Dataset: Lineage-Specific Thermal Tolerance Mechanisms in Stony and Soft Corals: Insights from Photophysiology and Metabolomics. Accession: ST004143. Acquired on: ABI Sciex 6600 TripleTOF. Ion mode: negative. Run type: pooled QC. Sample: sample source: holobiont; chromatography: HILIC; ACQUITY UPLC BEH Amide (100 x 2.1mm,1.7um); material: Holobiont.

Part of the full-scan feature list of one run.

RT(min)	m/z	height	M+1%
0.38	237.088	2.0e7	-
0.38	445.125	1.6e7	-
0.38	486.250	1.6e7	-
0.38	238.072	1.6e7	-
0.39	140.035	3.4e8	8
0.39	394.126	3.3e8	19
0.39	232.073	8.3e7	13
0.39	391.115	6.4e7	16
0.39	218.046	3.5e7	-
0.39	158.912	3.4e7	-
0.39	156.067	3.2e7	-
0.39	298.093	2.7e7	-
0.39	284.078	2.7e7	-
0.39	160.912	2.6e7	-
0.39	349.104	2.4e7	16
0.39	248.057	2.4e7	-
0.39	238.036	2.2e7	-
0.39	252.052	2.0e7	-
0.39	151.051	1.8e7	-
0.39	203.046	1.8e7	-
0.39	142.051	1.6e7	-
0.39	167.035	1.6e7	-
0.40	421.227	6.7e8	22
0.40	293.179	2.7e8	15
0.40	292.172	2.7e8	34
0.40	170.046	2.4e8	8
0.40	477.305	1.8e8	30
0.40	226.072	1.2e8	13
0.40	493.336	1.1e8	35
0.40	124.004	8.5e7	7
0.40	126.020	4.8e7	-
0.40	434.121	4.5e7	-
0.40	465.305	4.4e7	-
0.40	491.320	4.3e7	-
0.40	339.120	4.2e7	18
0.40	380.110	3.2e7	-
0.40	112.004	2.4e7	-
0.40	253.083	2.3e7	-
0.40	455.157	2.0e7	-
0.40	428.120	1.6e7	-
0.41	209.057	2.2e9	10
0.41	265.148	6.5e8	14
0.41	189.067	3.4e8	11
0.41	234.077	1.3e8	14
0.41	278.156	1.1e8	26
0.41	184.062	1.0e8	10
0.41	505.393	4.1e7	32
0.41	454.136	3.0e7	-
0.41	477.363	2.8e7	41
0.41	254.094	2.4e7	21
0.41	479.322	2.0e7	-
0.41	585.351	1.9e7	28
0.41	233.085	1.9e7	-
0.41	330.110	1.7e7	-
0.41	210.054	1.6e7	-
0.41	467.131	1.6e7	-
0.41	282.969	1.5e7	-
0.42	233.057	1.5e8	12
0.42	195.041	1.4e8	10
0.42	207.041	6.9e7	8
0.42	440.120	3.8e7	17
0.42	284.156	2.4e7	26
0.42	205.062	2.2e7	-
0.42	136.004	1.8e7	-
0.42	283.120	1.5e7	-
0.43	166.051	1.0e9	9
0.43	279.099	2.2e8	15
0.43	126.905	2.1e8	-
0.43	154.051	2.0e8	7
0.43	277.148	1.6e8	32
0.43	475.347	9.2e7	26
0.43	92.998	8.9e7	5
0.43	214.072	8.8e7	12
0.43	98.025	7.9e7	7
0.43	323.089	7.6e7	17
0.43	162.056	7.6e7	10
0.43	320.089	7.5e7	14
0.43	555.303	5.2e7	29
0.43	227.056	3.9e7	-
0.43	216.981	3.6e7	9
0.43	254.067	2.9e7	-
0.43	213.040	2.0e7	-
0.43	578.200	1.9e7	32
0.43	591.195	1.7e7	34
0.43	111.009	1.5e7	-
0.44	120.009	2.1e9	6
0.44	112.040	1.1e9	5
0.44	247.073	1.3e8	15
0.44	203.083	1.1e8	12
0.44	339.200	1.0e8	23
0.44	92.014	9.4e7	6
0.44	152.035	7.2e7	-
0.44	306.073	6.2e7	16
0.44	275.104	3.9e7	14
0.44	295.094	3.4e7	13
0.44	265.083	3.0e7	12
0.44	564.184	2.4e7	36
0.44	95.014	1.9e7	-
0.44	420.141	1.9e7	20
0.44	261.088	1.9e7	22
0.44	89.024	1.8e7	-
0.45	177.067	4.7e8	10
0.45	325.184	3.0e8	19
0.45	311.169	2.9e8	18
0.45	139.040	1.2e8	8
0.45	220.062	3.9e7	12
0.45	331.061	2.5e7	-
0.45	487.184	1.7e7	-
0.45	388.115	1.5e7	21
0.46	297.153	1.4e8	20
0.46	98.025	1.2e8	5
0.46	108.009	5.3e7	5
0.46	151.999	3.2e7	-
0.46	433.137	2.9e7	17
0.46	206.046	2.2e7	-
0.47	150.056	7.7e7	-
0.47	194.046	2.8e7	-
0.47	453.152	2.1e7	25
0.47	276.088	1.9e7	-
0.47	169.051	1.5e7	-
0.47	427.136	1.5e7	19
0.47	450.062	1.4e7	52
0.49	208.078	2.6e7	-
0.49	480.163	2.4e7	24
0.49	419.123	1.9e7	-
0.49	449.064	1.8e7	30
0.49	203.002	1.5e7	-
0.50	122.996	2.8e8	6
0.50	133.004	2.7e8	8
0.50	165.031	4.4e7	-
0.50	466.147	4.2e7	20
0.50	439.136	3.2e7	23
0.50	774.285	2.4e7	33
0.50	174.031	2.4e7	-
0.50	330.208	1.7e7	26
0.50	110.025	1.7e7	-
0.51	163.051	5.5e8	9
0.51	191.046	1.9e8	11
0.51	394.126	1.8e8	19
0.51	237.088	1.4e8	13
0.51	227.056	9.2e7	12
0.51	136.040	6.9e7	9
0.51	749.253	5.2e7	39
0.51	175.051	4.4e7	10
0.51	281.078	4.1e7	13
0.51	763.269	3.3e7	39
0.51	293.078	3.0e7	-
0.51	254.067	2.9e7	-
0.51	528.261	2.4e7	42
0.51	470.255	1.8e7	33
0.51	148.041	1.5e7	-
0.51	193.062	1.4e7	-
0.51	412.250	1.4e7	26
0.51	348.218	1.4e7	-
0.52	180.030	5.6e8	-
0.52	226.072	3.9e8	11
0.52	230.094	3.0e8	12
0.52	177.031	2.6e8	8
0.52	223.073	2.3e8	13
0.52	253.083	1.1e8	-
0.52	80.965	1.1e8	-
0.52	267.062	7.3e7	11
0.52	149.036	7.1e7	6
0.52	218.057	6.8e7	12
0.52	184.052	5.9e7	-
0.52	348.084	5.3e7	-
0.52	110.025	5.2e7	-
0.52	138.056	3.8e7	-
0.52	223.036	3.4e7	-
0.52	179.046	3.2e7	-
0.52	136.004	2.8e7	-
0.52	406.162	2.6e7	-
0.52	209.021	2.4e7	-
0.52	119.025	2.2e7	-
0.52	206.013	2.0e7	-
0.52	639.225	1.9e7	-
0.52	196.062	1.9e7	-
0.52	332.223	1.8e7	-
0.52	205.160	1.8e7	-
0.52	105.046	1.8e7	-
0.52	240.051	1.7e7	-
0.53	380.110	8.3e7	18
0.53	596.436	7.2e7	-
0.53	670.204	5.5e7	-
0.53	624.205	5.1e7	-
0.53	213.041	4.9e7	10
0.53	221.057	2.6e7	-
0.53	334.068	2.6e7	-
0.53	290.115	2.1e7	-
0.53	239.067	1.7e7	-
0.53	212.093	1.7e7	-
0.53	279.062	1.4e7	-
0.54	124.991	1.6e9	2
0.54	96.960	3.8e8	-
0.54	438.152	7.9e7	22
0.54	776.308	4.2e7	42
0.54	631.193	4.0e7	-
0.54	545.156	2.3e7	-
0.54	334.203	2.1e7	-
0.54	231.078	2.1e7	-
0.54	572.436	2.0e7	-
0.55	189.067	2.5e8	11
0.55	486.250	1.1e8	33
0.55	212.057	1.1e8	9
0.55	234.077	1.1e8	13
0.55	233.057	1.0e8	13
0.55	151.051	8.5e7	8
0.55	424.136	6.5e7	19
0.55	166.015	4.9e7	7
0.55	649.237	4.5e7	36
0.55	181.034	4.4e7	10
0.55	374.066	3.3e7	-
0.55	209.093	2.2e7	-
0.55	643.288	1.9e7	-
0.55	616.462	1.7e7	37
0.55	98.956	1.6e7	-
0.56	399.141	3.6e8	20
0.56	524.189	8.7e7	24
0.56	390.131	5.6e7	-
0.56	492.163	4.0e7	22
0.56	376.151	2.7e7	-
0.56	334.105	2.5e7	-
0.56	499.157	2.3e7	20
0.56	614.261	1.6e7	41
0.56	250.072	1.5e7	-
0.57	308.089	3.0e9	14
0.57	170.046	1.0e9	7
0.57	124.004	2.0e8	7
0.57	339.120	1.2e8	17
0.57	367.115	1.2e8	20
0.57	156.067	1.1e8	8
0.57	376.115	8.1e7	-
0.57	321.073	6.9e7	14
0.57	385.125	4.9e7	17
0.57	126.056	4.4e7	-
0.57	238.072	4.1e7	-
0.57	369.131	3.3e7	-
0.57	220.062	3.3e7	-
0.57	175.051	3.2e7	-
0.57	96.009	3.0e7	-
0.57	142.051	2.6e7	-
0.57	590.447	2.3e7	44
0.57	253.047	2.2e7	-
0.57	249.088	2.1e7	-
0.57	222.077	1.8e7	-
0.57	349.104	1.8e7	-
0.57	337.104	1.8e7	-
0.57	210.041	1.8e7	-
0.57	192.030	1.7e7	-
0.57	362.099	1.7e7	-
0.57	510.174	1.6e7	-
0.57	604.462	1.6e7	39
0.57	219.041	1.5e7	-
0.57	155.002	1.5e7	-
0.57	309.110	1.5e7	-
0.57	478.147	1.5e7	-
0.57	193.038	1.4e7	-
0.58	294.073	1.2e9	12
0.58	110.976	2.1e8	-
0.58	353.099	3.7e7	17
0.58	588.431	2.8e7	36
0.58	421.137	2.3e7	-
0.58	224.057	2.0e7	-
0.58	249.153	2.0e7	-
0.58	241.047	1.9e7	-
0.58	452.131	1.8e7	-
0.58	307.057	1.6e7	-
0.60	280.058	8.6e7	10
0.60	572.251	4.9e7	-
0.60	647.160	2.6e7	-
0.61	209.057	7.8e9	10
0.61	561.123	3.1e8	26
0.61	182.046	1.4e8	8
0.61	210.054	6.3e7	-
0.61	789.556	4.1e7	46
0.61	137.012	2.3e7	-
0.62	110.976	6.4e7	-
0.63	270.062	2.0e7	-
0.64	357.280	4.7e7	33
0.64	138.020	3.7e7	-
0.64	359.296	3.4e7	-
0.64	224.093	3.0e7	-
0.64	219.077	2.4e7	-
0.64	313.104	1.8e7	-
0.64	256.046	1.6e7	-
0.64	238.084	1.5e7	-
0.65	124.991	3.3e8	-
0.65	167.035	1.8e8	9
0.65	240.088	1.3e8	11
0.65	120.009	1.3e8	-
0.65	124.004	1.1e8	-
0.65	165.067	8.4e7	10
0.65	213.077	8.0e7	14
0.65	96.960	7.4e7	-
0.65	408.243	4.6e7	-
0.65	491.142	4.2e7	17
0.65	689.379	3.8e7	-
0.65	149.036	3.5e7	-
0.65	237.052	2.4e7	-
0.65	165.031	2.2e7	-
0.65	283.094	2.2e7	-
0.65	509.088	1.9e7	-
0.65	687.363	1.6e7	-
0.65	418.264	1.6e7	-
0.65	477.126	1.4e7	-
0.66	405.278	5.1e9	23
0.66	403.262	3.2e9	23
0.66	391.262	9.8e8	22
0.66	377.246	7.4e8	22
0.66	431.293	3.4e8	27
0.66	417.278	2.9e8	24
0.66	242.067	2.5e8	-
0.66	389.246	2.2e8	23
0.66	503.326	1.9e8	-
0.66	419.294	1.5e8	24
0.66	112.040	1.4e8	-
0.66	400.125	9.0e7	21
0.66	476.315	7.5e7	-
0.66	433.310	6.5e7	31
0.66	763.468	5.6e7	43
0.66	267.270	5.5e7	21
0.66	124.040	5.0e7	10
0.66	765.483	4.9e7	44
0.66	138.056	4.9e7	11
0.66	275.077	4.3e7	-
0.66	199.061	4.2e7	-
0.66	564.331	3.7e7	37
0.66	550.315	3.5e7	-
0.66	293.115	3.2e7	16
0.66	375.231	3.1e7	27
0.66	198.041	2.7e7	-
0.66	317.212	2.4e7	-
0.66	153.019	2.3e7	-
0.66	435.289	2.2e7	-
0.66	392.248	2.2e7	-
0.66	152.996	2.2e7	-
0.66	335.223	1.8e7	-
0.66	401.246	1.7e7	-
0.66	317.089	1.6e7	-
0.66	386.109	1.6e7	-
0.66	249.052	1.4e7	-
0.67	227.202	3.8e7	-
0.67	319.228	1.8e7	-
0.67	680.514	1.4e7	-
0.67	273.186	1.4e7	-
0.68	92.025	1.5e7	-
0.69	83.025	1.8e7	-
0.71	85.004	5.6e7	-
0.71	243.070	2.5e7	-
0.72	227.056	5.0e7	11
0.72	254.067	3.5e7	15
0.72	331.265	2.2e7	-
0.73	303.233	4.2e8	22
0.74	561.123	1.6e8	23
0.74	210.054	4.7e7	-
0.74	209.047	4.1e7	-
0.74	193.062	1.9e7	-
0.74	124.040	1.9e7	-
0.74	209.074	1.5e7	-
0.75	228.051	6.7e7	10
0.75	327.233	3.5e7	24
0.75	209.040	1.6e7	-
0.75	149.987	1.5e7	-
0.76	214.072	1.7e8	10
0.76	301.218	1.5e8	20
0.76	283.264	7.5e7	21
0.76	400.125	7.2e7	21
0.76	281.249	6.4e7	17
0.77	279.233	1.2e8	21
0.77	85.004	5.0e7	-
0.77	547.107	1.8e7	24
0.77	241.083	1.7e7	16
0.78	275.202	1.4e8	20
0.78	277.217	1.3e8	19
0.78	194.046	5.0e7	12
0.78	275.077	4.5e7	14
0.78	150.056	4.0e7	11
0.78	293.115	2.9e7	14
0.78	112.004	2.1e7	-
0.79	255.233	5.5e8	19
0.79	253.217	2.7e8	18
0.79	122.025	8.2e7	7
0.79	97.030	1.9e7	-
0.79	90.010	1.7e7	-
0.80	112.040	4.1e7	6
0.80	251.202	3.7e7	18
0.80	241.217	2.2e7	-
0.81	195.041	6.4e8	8
0.81	112.004	3.2e7	6
0.81	249.186	3.0e7	15
0.83	227.202	1.9e8	17
0.83	431.293	1.2e8	26
0.83	225.186	3.9e7	15
0.83	165.067	3.3e7	13
0.84	417.278	1.0e8	23
0.84	317.212	3.3e7	21
0.84	97.030	1.9e7	-
0.85	403.262	1.0e9	23
0.85	124.004	3.6e7	7
0.85	126.971	2.3e7	-
